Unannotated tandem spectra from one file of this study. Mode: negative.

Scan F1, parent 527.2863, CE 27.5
```
59.0125 = 0.195
71.0125 = 0.203
72.9918 = 0.081
75.0075 = 0.255
85.0283 = 0.267
87.0075 = 0.092
89.0232 = 0.046
95.0128 = 0.073
99.0077 = 0.139
113.0234 = 0.321
117.0182 = 0.044
249.0614 = 0.299
267.0712 = 0.045
277.2173 = 1.000
278.2202 = 0.105
509.2758 = 0.042
527.2863 = 0.996
```

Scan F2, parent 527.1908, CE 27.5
```
59.0125 = 1.000
61.9869 = 0.158
69.0333 = 0.180
71.0125 = 0.668
72.9920 = 0.137
73.0282 = 0.196
75.0077 = 0.160
85.0283 = 0.252
89.0231 = 0.652
99.0076 = 0.201
101.0232 = 0.509
108.0205 = 0.163
111.0441 = 0.269
113.0234 = 0.326
125.0234 = 0.201
135.0441 = 0.355
149.0447 = 0.471
152.0106 = 0.144
153.1277 = 0.241
174.0159 = 0.154
181.0863 = 0.184
183.1018 = 0.212
191.0550 = 0.146
197.1176 = 0.312
199.0968 = 0.325
211.1339 = 0.277
293.0891 = 0.339
527.1877 = 0.522
```

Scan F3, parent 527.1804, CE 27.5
```
59.0125 = 0.034
71.0126 = 0.086
78.9847 = 0.056
79.9561 = 0.100
80.9639 = 0.674
85.0283 = 0.032
87.0074 = 0.036
94.9796 = 0.156
106.9797 = 0.027
122.9746 = 0.028
125.0235 = 0.031
134.9747 = 0.048
148.9906 = 0.062
152.9855 = 0.060
161.0237 = 0.031
164.9856 = 0.120
181.0858 = 0.032
183.1387 = 0.056
225.0071 = 0.210
527.1802 = 1.000
```

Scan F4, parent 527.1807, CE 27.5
```
59.0126 = 0.035
71.0126 = 0.090
78.9847 = 0.066
79.9561 = 0.098
80.9640 = 0.651
85.0283 = 0.030
87.0076 = 0.032
94.9797 = 0.158
101.0234 = 0.033
106.9799 = 0.033
122.9749 = 0.058
125.0234 = 0.041
134.9747 = 0.047
148.9905 = 0.064
152.9855 = 0.074
164.9857 = 0.125
183.1385 = 0.056
206.9960 = 0.033
225.0072 = 0.218
299.0444 = 0.027
527.1809 = 1.000
```

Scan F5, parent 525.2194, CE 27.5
```
57.0331 = 0.045
59.0125 = 0.173
71.0125 = 0.300
72.9919 = 0.078
73.0283 = 0.037
75.0075 = 0.214
83.0125 = 0.036
85.0283 = 0.288
87.0073 = 0.073
89.0234 = 0.076
95.0128 = 0.042
99.0077 = 0.083
101.0235 = 0.085
111.0079 = 0.020
113.0234 = 0.279
115.0025 = 0.028
117.0183 = 0.019
119.0496 = 0.019
125.0234 = 0.020
131.0338 = 0.024
143.1069 = 0.022
175.0242 = 0.052
191.0545 = 0.022
193.0349 = 0.127
235.0463 = 0.062
337.0768 = 0.074
355.0896 = 0.020
525.2194 = 1.000
```

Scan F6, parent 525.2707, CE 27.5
```
57.0333 = 0.097
59.0126 = 0.772
69.0333 = 0.154
71.0126 = 0.105
81.0334 = 0.220
85.0283 = 0.045
101.0232 = 0.056
113.0235 = 0.047
125.0962 = 0.420
151.0756 = 0.167
169.0862 = 1.000
289.1814 = 0.042
331.1767 = 0.052
```

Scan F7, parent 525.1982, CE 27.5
```
59.0126 = 0.159
71.0126 = 0.068
78.9578 = 0.033
85.0283 = 0.059
95.0126 = 0.044
108.0206 = 0.779
109.0285 = 0.402
152.0107 = 0.766
153.0186 = 0.239
165.1279 = 0.054
183.1383 = 0.117
209.1182 = 0.035
315.0721 = 0.062
481.2065 = 0.059
507.1864 = 0.090
525.1979 = 1.000
```

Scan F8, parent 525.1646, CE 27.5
```
59.0126 = 0.026
71.0125 = 0.082
78.9846 = 0.050
79.9560 = 0.086
80.9639 = 0.616
85.0284 = 0.037
87.0075 = 0.033
94.9797 = 0.157
101.0234 = 0.028
122.9749 = 0.049
125.0236 = 0.029
134.9746 = 0.042
148.9905 = 0.061
152.9853 = 0.067
164.9855 = 0.118
182.9962 = 0.028
206.9959 = 0.045
207.1018 = 0.031
225.0070 = 0.205
225.1127 = 0.031
525.1646 = 1.000
```

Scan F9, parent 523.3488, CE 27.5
```
55.0176 = 0.035
57.0332 = 0.049
59.0125 = 0.228
69.0332 = 0.015
71.0125 = 0.297
72.9918 = 0.028
73.0282 = 0.110
75.0076 = 0.036
83.0126 = 0.070
85.0282 = 0.171
87.0074 = 0.033
89.0232 = 0.040
95.0126 = 0.031
99.0076 = 0.057
101.0232 = 0.239
111.0076 = 0.054
113.0232 = 0.117
129.0184 = 0.016
157.1227 = 0.017
159.0289 = 0.028
161.0447 = 0.040
187.1334 = 0.028
201.1483 = 0.018
223.0600 = 0.026
359.2786 = 0.020
361.2959 = 0.244
362.2990 = 0.024
523.3481 = 1.000
```

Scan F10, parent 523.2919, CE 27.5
```
59.0126 = 0.073
78.9579 = 0.064
133.0287 = 0.225
134.0368 = 0.092
135.0443 = 0.454
137.0233 = 0.068
152.9950 = 0.089
161.0237 = 0.833
162.0276 = 0.040
179.0344 = 0.194
195.1384 = 0.075
277.2184 = 0.079
287.2238 = 0.066
295.2281 = 0.539
296.2310 = 0.058
431.2440 = 0.348
432.2485 = 0.050
449.2543 = 0.203
523.2903 = 1.000
```

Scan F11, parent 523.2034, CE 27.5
```
57.0333 = 0.051
59.0126 = 0.345
71.0126 = 0.485
72.9918 = 0.147
73.0283 = 0.096
75.0075 = 0.375
83.0125 = 0.067
85.0283 = 0.402
87.0076 = 0.163
89.0233 = 0.141
95.0126 = 0.063
97.0282 = 0.039
99.0076 = 0.140
101.0233 = 0.181
103.0024 = 0.040
111.0079 = 0.058
113.0234 = 0.467
115.0028 = 0.045
119.0338 = 0.044
131.0339 = 0.045
173.0447 = 0.064
175.0236 = 0.055
193.0348 = 0.206
235.0454 = 0.088
337.0775 = 0.107
355.0883 = 0.056
361.2959 = 0.073
523.2024 = 1.000
```

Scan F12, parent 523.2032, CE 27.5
```
57.0332 = 0.063
59.0126 = 0.322
71.0126 = 0.465
72.9918 = 0.123
73.0282 = 0.075
75.0074 = 0.360
83.0126 = 0.077
85.0282 = 0.395
87.0075 = 0.169
89.0233 = 0.132
95.0126 = 0.075
99.0076 = 0.155
101.0232 = 0.173
111.0077 = 0.068
113.0234 = 0.493
119.0339 = 0.036
129.0184 = 0.044
131.0341 = 0.047
173.0448 = 0.057
175.0240 = 0.062
193.0347 = 0.208
235.0454 = 0.085
335.0611 = 0.034
337.0780 = 0.098
355.0878 = 0.051
361.2969 = 0.073
505.1948 = 0.039
523.2025 = 1.000
```

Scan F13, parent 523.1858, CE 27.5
```
59.0126 = 0.025
71.0126 = 0.073
78.9847 = 0.052
79.9561 = 0.080
80.9639 = 0.569
85.0282 = 0.031
87.0076 = 0.030
94.9796 = 0.140
101.0233 = 0.036
106.9797 = 0.029
122.9748 = 0.046
125.0235 = 0.028
134.9746 = 0.036
148.9904 = 0.048
152.9854 = 0.067
164.9855 = 0.109
182.9959 = 0.031
206.9968 = 0.034
225.0070 = 0.174
299.0446 = 0.025
431.2632 = 0.025
449.2759 = 0.032
523.1856 = 1.000
```

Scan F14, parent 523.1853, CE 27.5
```
59.0126 = 0.112
71.0126 = 0.127
78.9847 = 0.051
79.9561 = 0.095
80.9639 = 0.641
85.0282 = 0.059
87.0076 = 0.036
89.0233 = 0.038
94.9796 = 0.148
101.0232 = 0.062
106.9798 = 0.029
113.0233 = 0.043
122.9748 = 0.034
125.0237 = 0.029
134.9748 = 0.048
148.9904 = 0.062
152.9855 = 0.046
164.9855 = 0.115
225.0069 = 0.141
287.2229 = 0.134
299.0435 = 0.029
523.1848 = 1.000
```

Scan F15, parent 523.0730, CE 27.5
```
59.0126 = 0.334
60.9918 = 0.163
71.0127 = 0.208
75.0075 = 0.060
85.0282 = 0.104
88.9868 = 1.000
89.0233 = 0.099
101.0233 = 0.109
108.0204 = 0.049
109.0283 = 0.058
113.0234 = 0.093
121.0285 = 0.097
137.0236 = 0.071
165.0544 = 0.105
175.0396 = 0.049
178.9976 = 0.067
179.0706 = 0.060
209.1180 = 0.065
233.0658 = 0.082
243.0292 = 0.055
255.0300 = 0.129
271.0255 = 0.254
272.0286 = 0.049
300.0274 = 0.642
301.0351 = 0.392
361.1654 = 0.559
433.0771 = 0.642
434.0803 = 0.076
```

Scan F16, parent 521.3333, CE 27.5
```
55.0175 = 0.036
57.0333 = 0.034
58.0045 = 0.019
59.0125 = 0.370
71.0126 = 0.392
72.9919 = 0.028
73.0282 = 0.110
83.0127 = 0.071
85.0282 = 0.187
87.0075 = 0.027
89.0232 = 0.148
95.0126 = 0.029
97.0282 = 0.017
99.0076 = 0.044
101.0233 = 0.260
111.0076 = 0.026
113.0233 = 0.144
119.0339 = 0.073
143.0340 = 0.019
155.1068 = 0.017
159.0295 = 0.018
161.0449 = 0.066
179.0554 = 0.022
201.1489 = 0.053
359.2803 = 0.282
360.2831 = 0.033
363.2032 = 0.020
521.3330 = 1.000
```

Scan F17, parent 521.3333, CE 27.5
```
55.0177 = 0.041
57.0332 = 0.047
59.0125 = 0.303
71.0126 = 0.366
73.0282 = 0.110
83.0126 = 0.078
85.0282 = 0.231
89.0232 = 0.094
95.0128 = 0.042
99.0077 = 0.060
101.0233 = 0.301
111.0077 = 0.050
113.0233 = 0.165
119.0342 = 0.039
161.0445 = 0.055
193.0499 = 0.077
201.1490 = 0.050
271.1919 = 0.086
285.0047 = 0.043
297.0045 = 0.043
312.0276 = 0.100
313.0345 = 0.055
315.0518 = 0.049
343.0458 = 0.177
358.0694 = 0.272
359.0753 = 0.083
359.2803 = 0.267
521.3323 = 1.000
```

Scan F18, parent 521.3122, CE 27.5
```
59.0124 = 0.038
78.9575 = 0.030
105.0334 = 0.134
132.0205 = 0.045
133.0286 = 0.476
134.0370 = 0.104
135.0442 = 0.038
137.0238 = 0.039
148.0516 = 0.042
160.0157 = 0.308
161.0237 = 0.235
161.0600 = 0.034
171.1015 = 0.058
175.0393 = 0.680
176.0424 = 0.038
177.0186 = 0.034
178.0264 = 0.031
193.0499 = 0.042
271.2280 = 0.067
345.2073 = 0.053
415.2499 = 0.091
429.2648 = 0.263
430.2682 = 0.038
447.2756 = 0.472
448.2785 = 0.063
506.2896 = 0.030
521.3123 = 1.000
```

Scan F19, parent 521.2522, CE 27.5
```
78.9578 = 0.416
152.9949 = 0.605
171.0059 = 0.057
195.1384 = 0.169
223.1333 = 0.091
227.0315 = 0.085
275.2011 = 0.079
293.2121 = 0.857
294.2157 = 0.086
521.2505 = 1.000
```

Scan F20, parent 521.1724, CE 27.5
```
59.0125 = 0.087
69.8826 = 0.059
71.0125 = 0.055
72.9919 = 0.054
75.0075 = 0.513
87.0074 = 0.048
125.0235 = 0.052
143.0340 = 0.097
153.0186 = 0.133
161.0444 = 0.055
179.0554 = 1.000
```

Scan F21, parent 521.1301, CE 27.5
```
108.0206 = 0.378
109.0286 = 0.156
149.0231 = 0.030
152.0106 = 0.389
153.0185 = 0.143
163.0389 = 0.016
175.0029 = 0.068
176.0104 = 0.072
190.0264 = 0.144
191.0341 = 0.131
205.0501 = 0.086
223.0612 = 0.021
315.0722 = 0.225
316.0762 = 0.018
353.0874 = 0.074
477.1407 = 0.035
489.1029 = 0.023
521.1301 = 1.000
```

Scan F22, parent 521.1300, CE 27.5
```
59.0126 = 0.407
61.9871 = 0.205
71.0126 = 0.336
72.9917 = 0.073
73.0282 = 0.059
75.0075 = 0.117
81.0333 = 0.108
83.0127 = 0.097
85.0282 = 0.197
87.0075 = 0.068
89.0233 = 0.137
93.0335 = 0.084
99.0076 = 0.067
101.0233 = 0.212
113.0234 = 0.198
119.0338 = 0.062
119.0491 = 0.123
123.0442 = 0.278
125.0235 = 0.148
151.0027 = 0.101
153.1277 = 0.150
167.0343 = 0.751
178.9973 = 0.065
179.0341 = 0.061
179.0553 = 0.066
197.1173 = 0.132
273.0768 = 1.000
274.0811 = 0.056
```

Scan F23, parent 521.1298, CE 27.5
```
71.0489 = 0.161
97.0283 = 0.073
132.0206 = 0.043
134.0361 = 0.041
139.0391 = 1.000
160.0157 = 0.158
163.0391 = 0.044
175.0393 = 0.159
193.0502 = 0.044
337.0927 = 0.098
521.1302 = 0.069
```

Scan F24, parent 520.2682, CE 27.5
```
78.9578 = 0.455
96.9685 = 0.056
152.9949 = 1.000
433.2361 = 0.189
```

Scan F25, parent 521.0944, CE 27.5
```
59.0125 = 0.298
60.9918 = 0.154
71.0126 = 0.160
75.0076 = 0.057
85.0282 = 0.135
87.0076 = 0.062
88.9868 = 1.000
99.0077 = 0.045
101.0234 = 0.058
113.0234 = 0.147
257.1750 = 0.075
267.0721 = 0.108
419.2292 = 0.059
461.2390 = 0.046
```

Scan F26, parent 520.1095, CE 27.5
```
59.0125 = 0.326
99.0074 = 0.336
109.0285 = 0.440
123.0079 = 0.332
136.0155 = 0.475
139.0025 = 0.329
148.0155 = 0.334
149.0231 = 0.375
151.0027 = 0.312
151.0392 = 0.588
153.0189 = 0.376
166.9980 = 0.498
178.9975 = 0.378
192.0059 = 0.324
193.0138 = 0.589
202.0139 = 0.312
271.0262 = 0.384
315.0146 = 0.381
338.0298 = 0.340
355.0337 = 0.308
356.0407 = 0.613
357.0822 = 0.313
358.1374 = 0.403
384.0958 = 0.372
394.0770 = 0.305
493.0979 = 0.326
502.1022 = 0.493
520.1088 = 1.000
```

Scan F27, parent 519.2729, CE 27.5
```
78.9578 = 0.529
96.9684 = 0.069
152.9950 = 1.000
171.0057 = 0.040
519.2728 = 0.096
```

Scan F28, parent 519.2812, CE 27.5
```
59.0126 = 1.000
71.0126 = 0.124
85.0283 = 0.090
87.0440 = 0.048
101.0231 = 0.048
113.0234 = 0.096
300.0272 = 0.043
315.0508 = 0.050
399.2386 = 0.102
```

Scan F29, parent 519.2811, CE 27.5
```
59.0125 = 1.000
71.0126 = 0.120
85.0283 = 0.052
101.0232 = 0.075
113.0233 = 0.058
315.0874 = 0.066
399.2386 = 0.047
```

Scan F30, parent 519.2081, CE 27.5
```
57.0331 = 0.067
59.0125 = 1.000
71.0126 = 0.943
72.9918 = 0.101
73.0282 = 0.149
83.0126 = 0.119
85.0283 = 0.393
87.0075 = 0.302
89.0232 = 0.708
93.0334 = 0.254
95.0127 = 0.067
99.0075 = 0.075
101.0232 = 0.697
111.0077 = 0.075
111.0440 = 0.094
113.0233 = 0.455
119.0340 = 0.272
129.0181 = 0.066
137.0234 = 0.067
143.0346 = 0.107
161.0447 = 0.389
173.0448 = 0.645
179.0554 = 0.207
191.0555 = 0.100
327.1453 = 0.083
345.1555 = 0.136
357.1555 = 0.506
519.2084 = 0.939
```

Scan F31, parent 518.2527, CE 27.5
```
78.9578 = 0.472
96.9685 = 0.057
152.9950 = 1.000
171.0056 = 0.040
431.2204 = 0.172
```

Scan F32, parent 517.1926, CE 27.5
```
57.0332 = 0.048
59.0125 = 0.425
71.0125 = 0.286
72.9917 = 0.047
73.0281 = 0.033
75.0075 = 0.140
85.0283 = 0.258
87.0075 = 0.094
89.0232 = 0.102
95.0126 = 0.043
99.0076 = 0.096
101.0231 = 0.040
113.0233 = 0.396
175.0239 = 0.033
205.1229 = 0.035
249.0612 = 0.177
267.0721 = 0.739
268.0756 = 0.038
289.0715 = 0.042
457.1744 = 0.037
499.1834 = 0.044
517.1925 = 1.000
```

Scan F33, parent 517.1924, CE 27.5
```
59.0125 = 0.266
71.0125 = 0.240
72.9919 = 0.045
75.0075 = 0.137
85.0282 = 0.247
87.0076 = 0.102
89.0232 = 0.077
95.0126 = 0.052
99.0076 = 0.082
113.0233 = 0.345
249.0613 = 0.165
267.0721 = 0.907
268.0751 = 0.040
517.1926 = 1.000
```

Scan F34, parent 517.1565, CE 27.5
```
59.0126 = 0.206
71.0126 = 0.212
75.0076 = 0.086
85.0283 = 0.110
87.0076 = 0.109
89.0233 = 0.110
101.0234 = 0.078
113.0234 = 0.153
117.0337 = 0.043
132.0208 = 0.189
134.0364 = 0.654
149.0600 = 0.109
160.0158 = 0.771
175.0394 = 1.000
176.0459 = 0.080
178.0266 = 0.048
191.0702 = 0.059
193.0501 = 0.993
194.0537 = 0.050
235.0608 = 0.286
265.0716 = 0.092
295.0825 = 0.127
337.0940 = 0.066
356.1138 = 0.045
517.1588 = 0.385
```

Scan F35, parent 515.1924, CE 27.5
```
59.0125 = 0.544
71.0126 = 0.130
83.0125 = 0.079
89.0233 = 0.072
97.0285 = 0.073
101.0231 = 0.079
109.0285 = 0.278
113.0234 = 0.063
121.0283 = 0.073
123.0441 = 0.196
125.0235 = 0.276
137.0235 = 0.236
139.0394 = 0.069
149.0237 = 0.068
151.0393 = 0.111
161.0236 = 0.091
161.0598 = 0.088
164.0107 = 0.066
165.0186 = 0.085
179.0341 = 0.092
187.0394 = 0.068
188.0468 = 0.059
203.0706 = 0.198
205.0501 = 0.174
245.0815 = 0.288
289.0719 = 0.977
290.0746 = 0.076
515.1922 = 1.000
```

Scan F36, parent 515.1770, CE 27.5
```
55.0174 = 0.049
59.0125 = 0.049
69.0333 = 1.000
97.0283 = 0.207
99.0076 = 0.287
141.0185 = 0.103
185.0085 = 0.763
365.0407 = 0.071
515.1719 = 0.159
```

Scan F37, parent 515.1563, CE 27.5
```
59.0125 = 0.213
63.0227 = 0.086
65.0020 = 0.139
71.0127 = 0.073
83.0126 = 0.163
107.0128 = 0.257
109.0284 = 0.141
123.0443 = 0.092
124.0156 = 0.126
125.0235 = 0.321
137.0235 = 0.159
138.0186 = 0.059
151.0029 = 0.743
151.0388 = 0.076
152.0107 = 0.316
153.0183 = 0.128
169.0137 = 0.110
178.9979 = 0.534
185.0599 = 0.095
203.0707 = 0.099
205.0497 = 0.081
245.0816 = 0.152
289.0720 = 0.588
300.0276 = 0.066
323.0926 = 0.077
369.0979 = 1.000
370.1015 = 0.101
515.1573 = 0.683
```

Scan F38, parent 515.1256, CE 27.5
```
59.0126 = 0.387
71.0126 = 0.412
73.0282 = 0.098
75.0075 = 0.086
78.9578 = 0.126
85.0284 = 0.142
87.0078 = 0.092
88.0393 = 0.133
89.0233 = 0.426
93.0333 = 0.116
101.0233 = 0.212
111.0079 = 0.167
113.0232 = 0.181
119.0341 = 0.127
129.0182 = 0.092
130.0504 = 0.089
131.0820 = 0.084
142.9973 = 0.135
143.0338 = 0.163
161.0444 = 0.071
172.0608 = 0.237
173.0081 = 0.113
173.0449 = 0.217
173.0925 = 0.104
174.0401 = 0.178
179.0553 = 0.257
244.2392 = 0.072
341.1089 = 1.000
```

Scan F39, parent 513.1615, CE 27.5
```
69.0333 = 0.042
97.0285 = 0.029
123.0078 = 0.069
124.0156 = 0.202
125.0235 = 0.561
137.0238 = 0.037
149.9950 = 0.274
168.0056 = 0.602
169.0130 = 0.065
313.0571 = 0.033
513.1614 = 1.000
```

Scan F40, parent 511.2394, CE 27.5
```
55.0176 = 0.014
57.0332 = 0.050
59.0126 = 0.170
68.9966 = 0.017
71.0126 = 0.286
72.9918 = 0.047
73.0281 = 0.044
75.0075 = 0.254
83.0126 = 0.042
85.0283 = 0.342
87.0077 = 0.074
89.0233 = 0.055
95.0127 = 0.035
99.0077 = 0.110
101.0232 = 0.093
111.0079 = 0.018
112.0156 = 0.018
113.0234 = 0.283
115.0029 = 0.027
117.0179 = 0.015
149.0601 = 0.016
156.0058 = 0.047
157.0133 = 0.020
175.0244 = 0.031
335.2074 = 0.024
511.2400 = 1.000
```

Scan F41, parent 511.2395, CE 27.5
```
55.0175 = 0.020
57.0332 = 0.036
59.0126 = 0.122
71.0126 = 0.192
72.9918 = 0.030
73.0282 = 0.030
75.0075 = 0.196
83.0126 = 0.024
85.0283 = 0.236
87.0076 = 0.064
89.0233 = 0.036
95.0126 = 0.026
99.0076 = 0.151
100.0155 = 0.031
101.0234 = 0.065
111.0077 = 0.089
113.0234 = 0.228
128.0104 = 0.042
156.0056 = 0.470
167.0343 = 0.030
175.0241 = 0.027
335.2077 = 0.020
511.2404 = 1.000
```

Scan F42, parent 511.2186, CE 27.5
```
59.0125 = 0.130
71.0126 = 0.070
73.0282 = 0.041
101.0232 = 0.046
113.0233 = 0.043
119.0492 = 0.873
145.0287 = 0.084
163.0392 = 1.000
```

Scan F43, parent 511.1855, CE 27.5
```
59.0126 = 0.052
71.0126 = 0.104
73.0282 = 0.033
78.9847 = 0.066
79.9561 = 0.083
80.9640 = 0.620
85.0282 = 0.056
87.0076 = 0.035
94.9797 = 0.153
96.9591 = 0.025
101.0232 = 0.044
106.9798 = 0.033
113.0234 = 0.039
119.0492 = 0.030
122.9747 = 0.059
125.0235 = 0.034
134.9749 = 0.043
148.9905 = 0.056
152.9854 = 0.071
163.0394 = 0.035
164.9855 = 0.113
182.9960 = 0.025
206.9961 = 0.028
211.1336 = 0.068
225.0070 = 0.156
299.0450 = 0.028
493.2284 = 0.025
511.1851 = 1.000
```

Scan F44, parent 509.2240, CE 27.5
```
57.0333 = 0.057
59.0125 = 0.221
71.0126 = 0.259
72.9919 = 0.071
75.0075 = 0.249
83.0491 = 0.061
85.0283 = 0.295
87.0076 = 0.114
89.0231 = 0.063
95.0127 = 0.078
99.0076 = 0.148
113.0234 = 0.330
163.1119 = 0.044
175.0245 = 0.042
209.1177 = 0.808
210.1208 = 0.045
227.1284 = 0.074
249.0617 = 0.065
267.0725 = 0.075
477.1977 = 1.000
478.2006 = 0.109
509.2249 = 0.583
```

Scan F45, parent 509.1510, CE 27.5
```
57.0332 = 0.098
59.0125 = 0.696
71.0126 = 1.000
72.9919 = 0.371
73.0283 = 0.128
75.0075 = 0.679
83.0125 = 0.122
85.0283 = 0.847
87.0075 = 0.376
89.0232 = 0.313
95.0125 = 0.136
97.0284 = 0.140
99.0076 = 0.263
101.0232 = 0.299
103.0026 = 0.098
113.0234 = 0.952
115.0024 = 0.099
119.0338 = 0.092
131.0342 = 0.162
135.0440 = 0.144
173.0448 = 0.203
175.0241 = 0.101
191.0555 = 0.090
193.0347 = 0.407
235.0458 = 0.291
337.0791 = 0.147
459.1506 = 0.202
491.1418 = 0.097
```

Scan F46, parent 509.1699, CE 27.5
```
59.0126 = 0.065
71.0126 = 0.110
73.0282 = 0.036
78.9579 = 0.045
78.9847 = 0.069
79.9561 = 0.123
80.9640 = 0.737
85.0282 = 0.062
87.0440 = 0.216
94.9797 = 0.172
97.0649 = 0.039
101.0233 = 0.048
106.9797 = 0.044
122.9747 = 0.056
125.0232 = 0.036
134.9747 = 0.049
148.9904 = 0.063
152.9854 = 0.083
164.9856 = 0.114
171.1021 = 0.095
182.9958 = 0.033
193.1224 = 0.048
206.9957 = 0.041
209.1177 = 0.057
225.0070 = 0.178
225.1491 = 0.054
341.2333 = 0.367
509.1712 = 1.000
```

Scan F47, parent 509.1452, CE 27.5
```
59.0126 = 0.082
71.0126 = 0.078
78.9577 = 0.045
80.9639 = 0.148
101.0234 = 0.041
121.0284 = 0.041
123.0075 = 0.087
134.0364 = 0.239
135.0442 = 1.000
136.0476 = 0.043
149.9950 = 0.163
161.0234 = 0.052
179.0345 = 0.056
183.0292 = 0.181
194.0581 = 0.043
209.0815 = 0.069
213.1488 = 0.050
227.0346 = 0.093
240.0423 = 0.088
284.0330 = 0.089
285.0402 = 0.121
299.0562 = 0.540
300.0635 = 0.375
301.0711 = 0.260
341.2325 = 0.109
```

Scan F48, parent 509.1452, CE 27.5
```
59.0125 = 0.051
78.9578 = 0.071
121.0285 = 0.043
123.0077 = 0.080
134.0363 = 0.226
135.0442 = 1.000
136.0472 = 0.046
149.9949 = 0.169
161.0237 = 0.040
165.0183 = 0.040
179.0344 = 0.052
183.0293 = 0.171
194.0577 = 0.040
209.0812 = 0.076
209.1177 = 0.049
227.0349 = 0.079
240.0425 = 0.071
284.0327 = 0.085
285.0400 = 0.103
299.0560 = 0.516
300.0633 = 0.403
301.0714 = 0.255
509.1446 = 0.054
```

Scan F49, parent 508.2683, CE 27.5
```
78.9578 = 1.000
96.9685 = 0.077
140.0107 = 0.060
152.9949 = 0.169
171.0056 = 0.158
195.1385 = 0.051
196.0376 = 0.056
214.0486 = 0.040
293.2123 = 0.160
298.0450 = 0.075
311.2228 = 0.626
312.2268 = 0.067
508.2677 = 0.769
```

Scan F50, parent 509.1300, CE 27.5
```
59.0125 = 0.122
108.0206 = 1.000
109.0288 = 0.196
152.0106 = 0.546
153.0186 = 0.200
153.0545 = 0.060
197.0450 = 0.188
509.1289 = 0.560
```

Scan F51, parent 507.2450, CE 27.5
```
59.0126 = 0.177
71.0126 = 0.064
101.0234 = 0.049
119.0492 = 0.045
179.0346 = 0.050
183.1385 = 0.064
211.1335 = 1.000
212.1371 = 0.054
253.0927 = 0.130
447.2233 = 0.048
```

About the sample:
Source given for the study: Albizia julibrissin
Instrument: Q Exactive
Dataset: Reference metabolome of Albizia julibrissin, several tissues, redundant spectra removed
